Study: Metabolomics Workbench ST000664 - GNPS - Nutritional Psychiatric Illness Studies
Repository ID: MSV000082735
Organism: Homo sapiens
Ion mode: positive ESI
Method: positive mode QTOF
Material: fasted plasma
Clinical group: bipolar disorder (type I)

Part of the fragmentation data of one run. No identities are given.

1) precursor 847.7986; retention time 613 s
{"mz": [263.237, 547.470, 548.473, 549.484, 550.487, 551.501, 552.505, 573.485, 574.488, 575.500, 576.502, 578.521, 601.516, 602.519, 604.533, 812.715, 830.726, 845.030],
 "intensity": [667, 4912, 7271, 8047, 10000, 673, 1121, 6514, 9683, 6060, 9019, 1033, 3892, 7505, 580, 855, 4180, 770]}

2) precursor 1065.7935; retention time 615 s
{"mz": [195.035, 211.032, 237.082, 575.497, 638.488, 873.753, 877.721, 878.717, 903.716, 903.745, 1005.690, 1047.911, 1065.789],
 "intensity": [1886, 717, 10000, 652, 305, 715, 1373, 388, 1212, 1000, 320, 587, 1974]}

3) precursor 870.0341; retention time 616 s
{"mz": [184.074, 549.483, 551.497, 571.479, 573.463, 573.493, 574.485, 575.483, 575.514, 596.556, 597.480, 597.492, 599.490, 599.510, 601.526, 602.519, 603.527, 853.725],
 "intensity": [1433, 5660, 1418, 1203, 5062, 10000, 1809, 2896, 8146, 1474, 2582, 5534, 2587, 1232, 1481, 1482, 1236, 1323]}

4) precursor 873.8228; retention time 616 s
{"mz": [261.222, 263.238, 264.242, 313.275, 573.486, 574.488, 575.499, 576.503, 577.517, 578.519, 599.500, 600.503, 601.518, 602.518, 604.536, 838.734, 856.741, 870.967],
 "intensity": [633, 988, 479, 563, 4414, 5874, 8179, 10000, 2932, 4233, 6743, 9331, 3210, 5220, 478, 1731, 9360, 889]}

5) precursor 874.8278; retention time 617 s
{"mz": [263.237, 264.241, 573.487, 574.491, 575.498, 576.505, 577.508, 578.521, 579.525, 599.503, 600.506, 601.509, 602.522, 603.525, 839.737, 856.744, 857.747, 871.962],
 "intensity": [572, 437, 1366, 4268, 7494, 10000, 9855, 2693, 2693, 2753, 7940, 9050, 2787, 3352, 1173, 342, 8277, 662]}

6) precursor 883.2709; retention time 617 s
{"mz": [574.493, 575.499, 576.508, 577.510, 578.524, 578.812, 579.528, 579.820, 580.841, 599.505, 600.505, 601.514, 602.527, 603.528, 610.865, 611.877, 864.747, 883.279],
 "intensity": [1944, 2555, 4441, 4731, 1321, 2283, 1422, 2327, 849, 1877, 5629, 5136, 1172, 1561, 1084, 864, 1000, 10000]}

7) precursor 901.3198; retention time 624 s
{"mz": [339.290, 577.514, 578.521, 579.523, 580.529, 596.852, 597.865, 599.499, 600.503, 601.516, 602.520, 603.530, 604.535, 626.519, 627.528, 883.772, 884.773, 901.312],
 "intensity": [389, 820, 2081, 2331, 357, 480, 364, 447, 972, 10000, 4813, 5735, 2057, 488, 1047, 1601, 864, 1069]}

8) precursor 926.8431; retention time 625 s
{"mz": [340.294, 576.503, 577.516, 578.520, 579.523, 602.517, 603.528, 604.537, 605.539, 625.518, 626.520, 627.525, 628.535, 629.534, 651.534, 652.535, 653.539, 909.778],
 "intensity": [888, 907, 2208, 4408, 3061, 1282, 4074, 6363, 6001, 2507, 6438, 7598, 1241, 1671, 1062, 3906, 5509, 10000]}

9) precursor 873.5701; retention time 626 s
{"mz": [263.237, 313.272, 551.501, 552.504, 573.484, 574.491, 575.502, 576.504, 577.518, 578.520, 599.501, 600.505, 601.519, 602.521, 838.735, 853.728, 856.741],
 "intensity": [313, 343, 1317, 1898, 1554, 2764, 6244, 10000, 1774, 2386, 4738, 7715, 1707, 2142, 516, 371, 4481]}

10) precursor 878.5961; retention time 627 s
{"mz": [265.250, 575.499, 576.504, 577.509, 578.512, 579.519, 580.524, 581.527, 601.513, 602.520, 603.522, 604.525, 605.531, 606.540, 607.546, 860.773, 861.767],
 "intensity": [338, 1070, 2679, 7839, 10000, 9472, 7010, 3637, 888, 2158, 6736, 8456, 5290, 791, 481, 306, 2097]}

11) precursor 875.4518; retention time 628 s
{"mz": [263.237, 265.252, 313.274, 575.501, 576.505, 577.516, 578.519, 601.516, 602.520, 603.533, 604.537, 840.745, 857.757, 858.760, 872.974],
 "intensity": [529, 352, 314, 9629, 6548, 9082, 6138, 10000, 7012, 1229, 1179, 385, 737, 2029, 303]}

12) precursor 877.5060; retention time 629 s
{"mz": [575.501, 576.506, 577.510, 578.516, 579.524, 580.527, 601.516, 602.521, 603.525, 604.527, 605.541, 606.545, 859.764, 860.766],
 "intensity": [1623, 6175, 10000, 9672, 7649, 4168, 1464, 5436, 9206, 6319, 817, 563, 572, 1885]}

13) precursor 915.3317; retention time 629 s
{"mz": [609.865, 610.873, 611.879, 612.885, 613.891, 915.331],
 "intensity": [647, 5903, 6104, 4023, 1543, 10000]}

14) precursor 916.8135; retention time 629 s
{"mz": [59.063, 610.871, 611.879, 612.885, 613.892, 614.892, 916.813],
 "intensity": [1779, 420, 4705, 10000, 4819, 453, 8145]}

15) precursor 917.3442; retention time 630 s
{"mz": [611.879, 612.884, 613.891, 614.894, 917.343],
 "intensity": [1544, 10000, 7319, 964, 9067]}

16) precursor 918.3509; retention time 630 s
{"mz": [611.897, 612.885, 613.890, 614.898, 918.348],
 "intensity": [346, 2549, 10000, 2473, 7510]}

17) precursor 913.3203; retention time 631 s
{"mz": [264.269, 591.532, 592.539, 607.855, 608.859, 609.866, 610.873, 611.879, 612.883, 613.889, 614.619, 894.863, 895.862, 905.755, 913.320],
 "intensity": [138, 253, 134, 211, 2754, 3091, 2505, 1884, 1130, 440, 126, 636, 208, 309, 10000]}

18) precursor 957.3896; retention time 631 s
{"mz": [59.062, 100.113],
 "intensity": [10000, 1845]}

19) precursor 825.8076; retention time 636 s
{"mz": [524.474, 551.502, 552.506, 580.537],
 "intensity": [428, 4885, 10000, 395]}

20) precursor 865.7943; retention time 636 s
{"mz": [59.063, 239.233, 549.489, 551.498, 564.502, 565.507, 566.508, 577.515, 578.516, 579.529, 580.529, 583.530, 591.529, 592.528, 603.536, 605.543, 606.537, 865.785],
 "intensity": [258, 142, 129, 1309, 271, 449, 457, 1764, 218, 378, 127, 237, 240, 371, 147, 176, 123, 10000]}

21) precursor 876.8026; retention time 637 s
{"mz": [265.252, 313.274, 339.289, 575.501, 575.673, 577.514, 578.529, 578.885, 579.091, 579.277, 579.460, 579.520, 603.529, 605.143, 605.535, 859.770, 873.984, 876.793],
 "intensity": [957, 386, 542, 1062, 453, 10000, 862, 733, 967, 1030, 536, 461, 8940, 698, 953, 2444, 839, 5283]}

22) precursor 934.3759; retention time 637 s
{"mz": [100.111, 339.287, 577.513, 603.519, 603.537, 605.549, 613.890, 625.494, 627.511, 627.532, 628.908, 628.932, 629.917, 630.916, 653.533, 859.750, 876.808, 934.377],
 "intensity": [307, 446, 2522, 813, 1604, 2632, 2372, 606, 318, 726, 415, 296, 4866, 445, 280, 364, 472, 10000]}

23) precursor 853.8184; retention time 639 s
{"mz": [551.501, 552.507, 553.509, 554.513, 577.520, 578.520, 579.524, 580.528],
 "intensity": [1125, 3541, 5792, 4231, 1041, 5016, 10000, 8704]}

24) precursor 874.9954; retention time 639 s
{"mz": [575.503, 577.518, 601.519, 603.533, 857.757],
 "intensity": [9512, 8367, 10000, 1138, 1253]}

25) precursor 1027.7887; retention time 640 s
{"mz": [116.968, 195.036, 265.250, 339.288, 575.501, 577.517, 601.513, 603.529, 604.566, 605.142, 605.545, 629.551, 867.776, 881.758, 885.801, 967.776, 1027.779],
 "intensity": [360, 8984, 420, 512, 646, 936, 2196, 3281, 315, 394, 2335, 1306, 367, 291, 440, 519, 10000]}

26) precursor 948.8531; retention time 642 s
{"mz": [88.077, 369.351, 577.515, 578.529, 603.515, 604.517, 604.552, 611.881, 612.875, 612.900, 613.885, 627.524, 643.935, 644.940, 645.954, 646.946, 931.819, 948.839],
 "intensity": [191, 1028, 214, 482, 195, 219, 235, 488, 670, 559, 457, 287, 1405, 2174, 1149, 194, 272, 10000]}

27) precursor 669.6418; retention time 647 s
{"mz": [369.352, 370.355, 371.358, 372.361],
 "intensity": [2281, 8271, 10000, 4443]}

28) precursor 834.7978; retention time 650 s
{"mz": [184.074, 533.498, 535.506, 537.520, 549.481, 561.521, 563.536, 575.504, 577.524, 589.551, 774.574, 817.740, 817.767],
 "intensity": [567, 380, 1491, 7180, 352, 10000, 2226, 2339, 494, 985, 373, 628, 669]}

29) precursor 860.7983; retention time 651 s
{"mz": [369.349, 537.514, 561.518, 563.535, 565.321, 565.560, 573.490, 575.503, 587.538, 589.512, 589.548, 601.505, 601.528, 603.549, 843.749, 843.787, 860.786],
 "intensity": [787, 212, 2445, 4597, 178, 414, 149, 1063, 4360, 151, 600, 446, 336, 265, 272, 948, 10000]}

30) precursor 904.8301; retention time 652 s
{"mz": [265.253, 575.501, 577.516, 603.530, 605.545, 607.560, 631.563, 887.801, 901.923, 904.825],
 "intensity": [519, 425, 2688, 8291, 10000, 2231, 3176, 1236, 555, 7900]}

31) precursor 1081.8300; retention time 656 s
{"mz": [116.968, 195.036, 1081.830],
 "intensity": [366, 7705, 10000]}

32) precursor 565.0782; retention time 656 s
{"mz": [195.036, 268.953, 310.998, 329.008, 371.054, 565.081],
 "intensity": [2148, 338, 506, 1113, 10000, 930]}

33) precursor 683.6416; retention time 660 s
{"mz": [59.062, 195.031, 369.359, 370.351, 386.364, 554.337, 579.541, 623.505, 623.879, 666.348, 666.453, 666.581, 681.426, 683.650],
 "intensity": [10000, 859, 887, 947, 1270, 580, 740, 615, 615, 635, 1985, 1271, 964, 9087]}

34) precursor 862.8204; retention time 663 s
{"mz": [561.517, 563.535, 565.551, 575.500, 577.516, 589.551, 591.564, 603.531, 845.791, 862.813],
 "intensity": [615, 8228, 3113, 814, 1698, 10000, 768, 687, 1758, 9102]}

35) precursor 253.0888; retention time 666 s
{"mz": [59.062, 116.968, 134.978, 195.036, 253.089],
 "intensity": [4470, 7041, 587, 10000, 1102]}

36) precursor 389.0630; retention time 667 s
{"mz": [116.968, 134.979, 195.035, 371.054, 389.067],
 "intensity": [2546, 367, 10000, 2108, 656]}

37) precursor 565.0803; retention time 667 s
{"mz": [195.035, 310.993, 329.006, 371.053, 565.085],
 "intensity": [2705, 550, 1272, 10000, 710]}

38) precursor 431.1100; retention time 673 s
{"mz": [116.968, 134.979, 195.036, 237.083, 431.110],
 "intensity": [1555, 339, 7051, 10000, 1092]}

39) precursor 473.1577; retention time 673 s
{"mz": [116.967, 195.036, 237.083, 279.096, 473.157],
 "intensity": [1368, 7383, 10000, 851, 1103]}

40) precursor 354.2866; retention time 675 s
{"mz": [59.052, 87.046, 101.097, 103.076, 104.995, 119.072, 148.892, 163.135, 175.133, 186.998, 251.988, 268.994, 293.003, 295.206, 319.261, 337.230, 337.252, 354.284],
 "intensity": [958, 381, 553, 4739, 316, 195, 203, 638, 2856, 302, 311, 191, 193, 458, 350, 681, 245, 10000]}

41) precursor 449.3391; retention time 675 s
{"mz": [59.063, 116.968, 195.037, 196.042, 197.041, 217.020, 254.983, 255.093, 388.998, 449.334],
 "intensity": [8574, 431, 1791, 413, 269, 293, 282, 306, 465, 10000]}

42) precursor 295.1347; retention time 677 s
{"mz": [116.968, 134.979, 195.036, 237.084, 295.136],
 "intensity": [4905, 641, 9102, 10000, 451]}

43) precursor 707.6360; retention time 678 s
{"mz": [59.064, 184.068, 195.036, 217.012, 575.353, 629.264, 648.550, 707.639],
 "intensity": [3186, 392, 135, 284, 231, 1209, 982, 10000]}

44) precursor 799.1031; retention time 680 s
{"mz": [217.018, 393.031, 411.046, 587.067, 605.071, 799.098],
 "intensity": [5186, 324, 10000, 377, 3218, 1810]}

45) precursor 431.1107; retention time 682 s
{"mz": [116.968, 134.979, 195.036, 237.082, 431.112],
 "intensity": [1571, 332, 6777, 10000, 839]}

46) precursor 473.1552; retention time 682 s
{"mz": [116.968, 195.036, 237.083, 279.094, 473.157],
 "intensity": [1266, 9136, 10000, 1681, 1273]}

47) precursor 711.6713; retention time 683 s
{"mz": [59.063, 369.362, 370.359, 412.326, 596.543, 711.669],
 "intensity": [3628, 168, 394, 178, 857, 10000]}

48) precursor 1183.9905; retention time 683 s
{"mz": [429.371, 445.366, 503.423, 1183.984],
 "intensity": [9219, 2991, 395, 10000]}

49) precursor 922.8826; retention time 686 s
{"mz": [509.452, 523.466, 537.481, 551.499, 565.510, 579.530, 593.540, 607.580, 621.571, 635.596, 649.608, 663.622, 677.640, 922.874],
 "intensity": [116, 374, 590, 916, 184, 266, 281, 127, 343, 334, 3325, 1039, 760, 10000]}

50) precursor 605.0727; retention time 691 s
{"mz": [217.018, 411.046, 605.073],
 "intensity": [10000, 9136, 1136]}

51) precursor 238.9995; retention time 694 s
{"mz": [59.052, 59.063, 62.987, 77.039, 80.950, 88.937, 105.034, 116.969, 117.971, 152.889, 163.075, 165.069, 180.979, 196.038, 197.041, 221.178, 222.167, 239.001],
 "intensity": [341, 220, 248, 363, 447, 282, 1514, 2490, 921, 179, 2891, 237, 645, 911, 2190, 222, 341, 10000]}

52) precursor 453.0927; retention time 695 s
{"mz": [217.017, 259.064, 453.093],
 "intensity": [2932, 10000, 2910]}

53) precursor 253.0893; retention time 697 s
{"mz": [59.063, 116.968, 134.979, 195.036, 253.090],
 "intensity": [4512, 6909, 560, 10000, 1136]}

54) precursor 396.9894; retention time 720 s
{"mz": [128.956, 149.024, 195.033, 203.065, 217.019, 232.933, 232.982, 238.999, 254.974, 256.973, 293.023, 314.988, 332.999, 336.925, 336.975, 338.963, 379.208, 396.989],
 "intensity": [587, 871, 687, 561, 1232, 676, 1052, 1217, 668, 631, 421, 7334, 853, 361, 3071, 906, 479, 10000]}

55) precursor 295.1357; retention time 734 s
{"mz": [116.968, 134.979, 195.036, 237.083, 295.136],
 "intensity": [4922, 576, 9189, 10000, 367]}

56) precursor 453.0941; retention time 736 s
{"mz": [217.018, 259.065, 453.092],
 "intensity": [2925, 10000, 2520]}

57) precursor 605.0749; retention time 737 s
{"mz": [217.018, 411.047, 605.074],
 "intensity": [10000, 8857, 1095]}

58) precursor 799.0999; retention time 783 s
{"mz": [217.018, 411.046, 587.064, 605.072, 799.102],
 "intensity": [5732, 10000, 383, 3108, 1805]}

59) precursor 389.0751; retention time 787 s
{"mz": [116.968, 134.979, 195.036, 371.054],
 "intensity": [2642, 414, 10000, 1947]}

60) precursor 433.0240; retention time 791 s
{"mz": [186.995, 195.036, 196.038, 217.018, 237.084, 238.086, 238.999, 239.088, 268.997, 314.986, 347.956, 433.026],
 "intensity": [302, 797, 321, 1160, 366, 373, 10000, 715, 670, 407, 334, 3262]}
